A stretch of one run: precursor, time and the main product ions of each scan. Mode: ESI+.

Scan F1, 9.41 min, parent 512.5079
236.238 : 100, 237.243 : 19, 252.268 : 15, 254.247 : 18, 264.268 : 63, 270.281 : 22, 492.478 : 95, 493.481 : 25, 494.491 : 26, 512.504 : 37

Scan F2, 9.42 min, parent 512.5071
236.237 : 75, 237.240 : 36, 252.271 : 62, 264.273 : 34, 270.282 : 35, 492.473 : 46, 493.481 : 36, 494.492 : 85, 510.386 : 27, 512.504 : 100

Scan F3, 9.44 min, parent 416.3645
150.067 : 15, 151.075 : 100, 152.078 : 16, 164.079 : 7, 177.092 : 8, 191.107 : 31, 271.164 : 6, 360.304 : 8, 414.390 : 7, 416.363 : 96

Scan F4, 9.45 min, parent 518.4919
84.047 : 23, 262.254 : 100, 263.258 : 21, 280.261 : 33, 500.486 : 35, 515.314 : 19, 515.347 : 29, 515.387 : 18, 516.362 : 16, 518.498 : 95

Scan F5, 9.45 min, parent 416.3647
123.076 : 6, 150.068 : 17, 151.075 : 88, 152.081 : 8, 161.095 : 4, 176.082 : 5, 177.092 : 5, 191.106 : 31, 205.120 : 7, 416.366 : 100

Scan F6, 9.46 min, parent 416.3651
95.087 : 2, 150.068 : 12, 151.075 : 48, 152.079 : 6, 163.074 : 2, 163.113 : 2, 177.092 : 7, 191.109 : 10, 205.125 : 3, 416.365 : 100

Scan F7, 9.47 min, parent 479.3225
98.985 : 100, 124.937 : 6, 151.080 : 5, 267.173 : 20, 268.174 : 6, 311.143 : 7, 431.358 : 18, 432.351 : 6, 435.362 : 15, 479.324 : 43

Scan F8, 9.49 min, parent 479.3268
98.984 : 100, 116.995 : 11, 167.067 : 4, 267.171 : 11, 268.179 : 4, 311.135 : 5, 431.349 : 9, 432.352 : 6, 435.373 : 6, 479.321 : 34

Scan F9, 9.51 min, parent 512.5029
242.250 : 26, 264.273 : 19, 270.278 : 81, 283.181 : 27, 284.295 : 19, 492.486 : 17, 494.494 : 100, 495.496 : 87, 510.397 : 19, 512.497 : 100

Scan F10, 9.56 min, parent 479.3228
98.985 : 95, 100.990 : 4, 116.997 : 12, 124.939 : 5, 235.138 : 4, 267.171 : 11, 311.139 : 6, 435.360 : 18, 436.366 : 9, 479.326 : 100

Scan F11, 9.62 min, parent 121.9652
95.059 : 7, 106.056 : 6, 121.965 : 100

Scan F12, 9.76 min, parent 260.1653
90.976 : 4, 95.089 : 4, 146.064 : 6, 175.064 : 27, 175.094 : 3, 176.067 : 5, 191.030 : 3, 201.112 : 3, 202.094 : 4, 260.167 : 100

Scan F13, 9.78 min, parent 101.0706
84.383 : 4, 101.070 : 100

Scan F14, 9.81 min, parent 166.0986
124.044 : 2, 124.086 : 68, 125.067 : 6, 125.090 : 5, 146.085 : 4, 148.092 : 9, 149.069 : 3, 166.099 : 100

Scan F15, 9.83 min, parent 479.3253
98.984 : 18, 124.940 : 2, 151.149 : 2, 159.006 : 2, 181.088 : 3, 267.174 : 2, 311.131 : 6, 435.363 : 3, 477.249 : 2, 479.324 : 100

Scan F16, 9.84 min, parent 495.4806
97.104 : 42, 98.980 : 100, 179.186 : 31, 190.035 : 33, 256.232 : 43, 267.166 : 42, 365.294 : 31, 436.360 : 27, 453.330 : 31, 457.339 : 80

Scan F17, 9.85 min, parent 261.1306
90.977 : 5, 146.059 : 13, 164.109 : 7, 175.064 : 18, 176.072 : 5, 179.080 : 7, 188.074 : 7, 220.115 : 6, 220.139 : 5, 261.133 : 100

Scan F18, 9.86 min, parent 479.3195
98.984 : 17, 124.939 : 5, 249.868 : 3, 257.222 : 3, 267.173 : 4, 277.288 : 2, 311.136 : 7, 435.361 : 3, 436.388 : 4, 479.325 : 100

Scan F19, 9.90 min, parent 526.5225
242.249 : 20, 252.274 : 31, 256.260 : 31, 266.281 : 15, 270.277 : 27, 284.300 : 35, 508.508 : 100, 509.509 : 42, 523.589 : 19, 526.523 : 96

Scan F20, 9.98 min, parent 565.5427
165.092 : 9, 252.270 : 14, 264.270 : 100, 265.273 : 25, 282.280 : 16, 310.310 : 8, 528.514 : 7, 546.524 : 54, 547.533 : 31, 562.518 : 14

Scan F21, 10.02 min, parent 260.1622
90.975 : 13, 91.980 : 3, 103.975 : 5, 174.048 : 4, 175.061 : 11, 176.066 : 4, 188.072 : 7, 258.284 : 5, 260.163 : 100

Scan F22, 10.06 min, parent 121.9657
121.921 : 6, 121.965 : 100, 122.073 : 18, 122.097 : 10

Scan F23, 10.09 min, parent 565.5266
244.818 : 11, 252.268 : 22, 262.254 : 18, 264.270 : 100, 282.276 : 16, 545.521 : 12, 546.522 : 60, 547.530 : 26, 562.335 : 9, 563.516 : 8

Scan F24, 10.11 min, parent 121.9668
121.966 : 100, 122.069 : 4, 122.101 : 7

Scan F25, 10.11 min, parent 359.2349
171.190 : 7, 268.294 : 4, 273.124 : 6, 301.115 : 4, 357.263 : 8, 359.239 : 100

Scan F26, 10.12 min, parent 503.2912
166.064 : 36, 227.202 : 31, 231.209 : 33, 279.125 : 28, 341.191 : 27, 342.186 : 28, 367.212 : 39, 400.253 : 28, 501.195 : 35, 501.340 : 100

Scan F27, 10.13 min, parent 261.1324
90.976 : 37, 175.066 : 67, 176.066 : 56, 177.115 : 100, 188.073 : 67, 189.078 : 56, 214.112 : 49, 220.099 : 70, 232.127 : 79

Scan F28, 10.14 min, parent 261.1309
90.977 : 10, 151.096 : 6, 158.126 : 6, 160.037 : 6, 175.063 : 15, 193.027 : 4, 214.094 : 7, 220.167 : 6, 261.130 : 100

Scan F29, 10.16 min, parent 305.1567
91.056 : 6, 168.034 : 5, 169.032 : 4, 181.028 : 5, 190.015 : 9, 212.240 : 13, 245.101 : 8, 287.136 : 4, 303.311 : 4, 305.157 : 100

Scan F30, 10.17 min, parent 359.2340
121.101 : 15, 191.028 : 14, 222.981 : 21, 295.232 : 14, 297.702 : 21, 340.365 : 23, 344.170 : 14, 356.878 : 22, 357.191 : 100, 357.260 : 64

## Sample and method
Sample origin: Homo sapiens
Instrument: maXis impact HD
Study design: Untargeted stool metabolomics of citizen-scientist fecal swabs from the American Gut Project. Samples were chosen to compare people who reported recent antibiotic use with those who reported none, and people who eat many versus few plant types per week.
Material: stool (fecal swab)
Extract: 90% ethanol-water
Method: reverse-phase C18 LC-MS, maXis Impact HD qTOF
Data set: American Gut Phase 1 - Metabolomics
Tags: human, stool, fecal, metabolome
